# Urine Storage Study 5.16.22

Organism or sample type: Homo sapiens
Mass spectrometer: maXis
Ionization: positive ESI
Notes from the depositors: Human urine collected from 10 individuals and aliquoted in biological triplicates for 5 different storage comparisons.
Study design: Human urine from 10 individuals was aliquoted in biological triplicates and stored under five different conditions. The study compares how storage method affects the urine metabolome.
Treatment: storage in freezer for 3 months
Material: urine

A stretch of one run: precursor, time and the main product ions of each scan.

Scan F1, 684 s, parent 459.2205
123.0413 11%
137.0588 8%
179.0682 6%
181.0821 8%
209.0818 6%
237.1047 5%
251.1257 7%
255.1187 6%
311.1401 5%
457.2350 6%
457.3484 100%

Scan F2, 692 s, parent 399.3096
121.0641 12%
123.0430 11%
133.0860 7%
183.0659 4%
197.0799 7%
209.0774 9%
253.1007 6%
267.1226 10%
397.1852 7%
397.2280 4%
399.3097 100%

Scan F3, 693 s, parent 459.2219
123.0415 15%
181.0827 7%
197.0809 10%
239.0879 6%
253.1416 6%
255.1188 7%
261.1325 6%
457.2667 5%
457.3513 100%

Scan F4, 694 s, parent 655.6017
123.0399 3%
137.0596 2%
179.0702 3%
181.0827 4%
193.0872 2%
193.1191 2%
197.0814 2%
209.0772 6%
237.1125 2%
251.1244 2%
265.1068 3%
293.1389 2%
351.2115 2%
653.3547 2%
655.6013 100%

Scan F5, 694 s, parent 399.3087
121.0642 7%
137.0549 6%
165.0913 8%
179.0649 5%
183.0650 6%
197.0831 5%
209.0807 14%
271.1559 6%
367.3558 5%
399.3089 100%

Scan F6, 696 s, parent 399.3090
121.0633 15%
123.0437 4%
125.0195 4%
139.0725 5%
181.0804 4%
197.0786 7%
209.0774 4%
237.1116 5%
251.0891 4%
397.1761 4%
399.3099 100%

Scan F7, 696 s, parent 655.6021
123.0428 6%
137.0543 6%
205.1192 7%
209.0822 5%
237.1132 6%
409.2215 6%
653.3210 7%
653.3721 13%
655.6024 100%

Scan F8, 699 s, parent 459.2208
123.0435 17%
137.0553 7%
193.0816 7%
197.0799 7%
211.0911 5%
237.1087 14%
255.1211 11%
457.2770 4%
457.3498 100%
459.2239 4%

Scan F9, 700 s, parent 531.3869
123.0423 14%
137.0625 6%
179.0692 7%
181.0824 6%
193.0842 6%
197.0834 9%
209.0819 8%
211.0949 8%
255.1232 4%
325.1608 8%
529.2665 5%
529.4662 5%
531.3875 100%

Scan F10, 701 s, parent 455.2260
123.0419 87%
137.0572 36%
181.0833 69%
183.0631 31%
193.0864 48%
205.0810 35%
209.0783 100%
221.1124 41%
237.1105 52%
265.1021 33%
453.2334 50%

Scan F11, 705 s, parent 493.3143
163.0698 9%
193.0844 6%
209.0779 7%
251.1263 6%
267.1152 9%
281.1406 5%
307.1541 6%
335.1876 7%
433.2184 6%
491.2529 8%
491.3051 7%
493.3134 100%

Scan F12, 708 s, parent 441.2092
121.0630 42%
123.0420 100%
137.0555 34%
179.1058 28%
181.0820 28%
195.0970 39%
197.0770 49%
251.1255 49%
253.1044 34%
253.1477 28%
295.1532 41%
439.2237 41%

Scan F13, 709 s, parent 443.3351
123.0433 6%
133.0858 3%
137.0596 3%
163.0757 3%
181.0837 4%
183.0687 3%
193.0882 3%
195.0996 3%
197.0792 4%
209.0765 5%
235.1299 3%
237.1096 6%
255.1198 3%
353.1884 3%
443.3359 100%

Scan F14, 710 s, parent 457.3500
123.0432 12%
139.0728 5%
181.0862 7%
183.0644 8%
197.0813 6%
209.0780 9%
237.1071 6%
267.1205 5%
455.2469 6%
457.3497 100%

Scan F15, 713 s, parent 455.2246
123.0408 85%
195.0971 100%
197.0780 78%
205.0951 49%
209.0778 75%
237.1475 63%
267.1199 55%
293.1370 50%
295.1508 51%

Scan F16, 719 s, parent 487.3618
121.0625 4%
123.0422 9%
137.0550 5%
181.0791 4%
193.0420 4%
195.0985 3%
197.0788 6%
209.0775 10%
223.0947 4%
233.0314 4%
269.1383 4%
279.1222 4%
485.3461 5%
487.3630 100%

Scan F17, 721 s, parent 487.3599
123.0415 10%
197.0766 4%
209.0802 6%
211.0949 4%
223.0954 3%
271.1143 3%
485.3387 5%
487.3604 100%
